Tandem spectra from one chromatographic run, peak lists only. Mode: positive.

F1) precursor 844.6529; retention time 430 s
184.0739;119  786.6021;1000
844.6439;244

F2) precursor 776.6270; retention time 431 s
184.0742;376  185.0770;95
186.0795;42  264.2698;32
294.3181;38  307.3001;47
385.2755;1000  387.2931;69
390.2794;38  392.2942;463
508.2822;72  635.5392;295

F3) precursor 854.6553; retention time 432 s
184.0733;122  796.6175;1000
854.6459;369

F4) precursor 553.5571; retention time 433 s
252.2690;61  253.2724;60
264.2695;624  265.2729;667
282.2800;87  283.2830;95
505.5154;51  517.5176;173
535.5280;1000

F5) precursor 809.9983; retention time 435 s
184.0733;1000  626.5173;41
750.5089;35  750.5567;34
787.6088;50  788.6096;49
807.6349;62

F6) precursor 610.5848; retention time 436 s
59.0632;179  283.2586;15
311.2588;35  312.2595;70
313.2672;17  313.2856;15
337.2737;46  338.2766;46
339.2850;54  534.5270;22
573.4968;41  575.4960;485
593.4992;47  593.5225;22
610.5897;1000

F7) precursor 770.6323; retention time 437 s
184.0737;1000  629.5508;838

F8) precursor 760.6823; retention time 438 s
184.0737;1000  185.0770;197
742.6281;59  758.1958;33

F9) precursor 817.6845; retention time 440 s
184.0739;360  465.3431;36
759.6359;1000  817.6757;965

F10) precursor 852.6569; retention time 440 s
184.0738;137  794.6046;1000
852.6474;548

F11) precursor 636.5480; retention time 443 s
264.2413;35  336.2613;64
337.2721;214  338.2777;292
339.2813;251  340.2939;98
341.2911;74  600.5035;45
601.5092;1000  619.5201;628
636.5479;730

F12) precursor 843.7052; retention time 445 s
184.0734;187  785.6508;1000
843.7006;174

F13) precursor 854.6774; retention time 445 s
184.0735;107  219.1740;36
796.6209;1000  854.6743;174

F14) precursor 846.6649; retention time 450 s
184.0737;110  788.6154;1000
846.6636;196

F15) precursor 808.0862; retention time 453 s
125.0032;37  146.9838;37
184.0738;1000  185.0761;71
262.2533;113  264.2699;96
504.3452;63  506.3650;40
522.6030;45  603.5324;56
605.5546;65  610.5886;75
624.5660;540  625.5137;243
625.5756;118  628.6003;355
646.6108;42  665.9512;42
666.5701;49  667.5690;51
748.5610;802  749.5156;336
749.5587;110  749.5828;58
749.6045;65  762.6005;100
782.5713;44  782.6014;46
784.5764;66  786.6108;87
786.6522;42  787.6194;52
788.6220;324  789.6178;83
790.6574;668  799.6556;41

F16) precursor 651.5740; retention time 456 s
59.0625;540  135.0822;19
347.1737;21  651.5685;1000

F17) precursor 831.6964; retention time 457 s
184.0733;364  773.6525;933
831.6949;1000

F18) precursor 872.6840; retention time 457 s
184.0733;103  814.6334;1000
872.6765;248

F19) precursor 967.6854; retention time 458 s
184.0732;118  773.6501;1000
967.6812;187

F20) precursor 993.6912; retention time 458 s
184.0741;108  798.6411;33
799.6671;1000  993.6867;220

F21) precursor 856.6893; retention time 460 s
184.0731;142  796.6362;53
798.6359;1000

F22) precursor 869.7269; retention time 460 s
184.0730;129  810.5984;33
811.6572;1000

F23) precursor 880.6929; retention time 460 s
184.0736;98  686.4385;107
822.6344;1000  880.6848;223

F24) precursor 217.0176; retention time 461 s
55.0560;38  59.0573;11
83.0484;75  89.0221;7
89.0611;18  98.9751;40
99.0402;38  111.0442;96
111.0542;45  115.9627;10
127.0770;63  133.9735;16
155.0704;214  157.9691;36
173.0799;123  175.9869;47
217.0195;1000

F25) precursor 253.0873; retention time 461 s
59.0630;432  116.9685;589
134.9785;56  195.0360;1000
253.0893;102

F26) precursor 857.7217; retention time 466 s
184.0731;163  799.6662;1000
857.7114;181

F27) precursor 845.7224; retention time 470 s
184.0732;174  787.6658;1000
845.7189;125

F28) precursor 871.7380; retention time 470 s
184.0734;163  813.6821;1000
871.7338;116

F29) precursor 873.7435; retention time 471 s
184.0729;152  185.0761;31
814.6863;123  815.6212;58
815.6873;1000  873.7379;145

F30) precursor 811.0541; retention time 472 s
184.0735;434  626.5814;114
627.5873;619  630.6185;45
750.5771;87  751.5790;1000
752.5772;57  787.6724;57
792.6677;87

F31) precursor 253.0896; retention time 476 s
59.0632;407  116.9687;613
134.9774;48  152.9890;36
195.0361;1000  253.0906;116

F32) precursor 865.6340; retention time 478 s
59.0624;12  184.0749;123
185.0777;21  262.0493;17
682.5807;23  790.6446;20
806.5690;33  806.5931;68
807.5681;322  835.6299;21
835.6768;16  850.6700;81
862.8810;21  865.6427;1000

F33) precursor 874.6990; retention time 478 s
184.0739;362  815.6888;42
816.6526;1000

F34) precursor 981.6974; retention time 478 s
184.0740;130  787.6667;1000
981.6890;201

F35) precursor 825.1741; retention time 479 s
184.0733;1000  185.0773;61
652.5985;96  653.6014;69
765.5804;38  766.5504;32
766.5791;31  776.5950;189
777.5914;164  813.6813;634
814.6864;462  825.1708;191

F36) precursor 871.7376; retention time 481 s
184.0738;165  813.6823;1000
871.7349;119

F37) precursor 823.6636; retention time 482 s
184.0750;16  640.5964;126
764.5889;240  823.6615;1000

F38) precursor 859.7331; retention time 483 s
184.0741;163  801.6824;1000
859.7309;141

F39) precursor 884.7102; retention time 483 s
184.0727;95  824.6645;221
826.6622;1000  884.7035;282

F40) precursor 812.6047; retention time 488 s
184.0741;1000  185.0761;55
618.5199;45  632.6323;114
640.6106;103  650.6475;127
764.5917;198  794.6665;79
794.6970;53  801.6816;580
802.6848;40

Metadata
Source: Homo sapiens
This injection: clinical group: no significant arthralgia, stayed on therapy; material: serum; method: positive mode; treatment: before aromatase inhibitor therapy; time: baseline
Dataset: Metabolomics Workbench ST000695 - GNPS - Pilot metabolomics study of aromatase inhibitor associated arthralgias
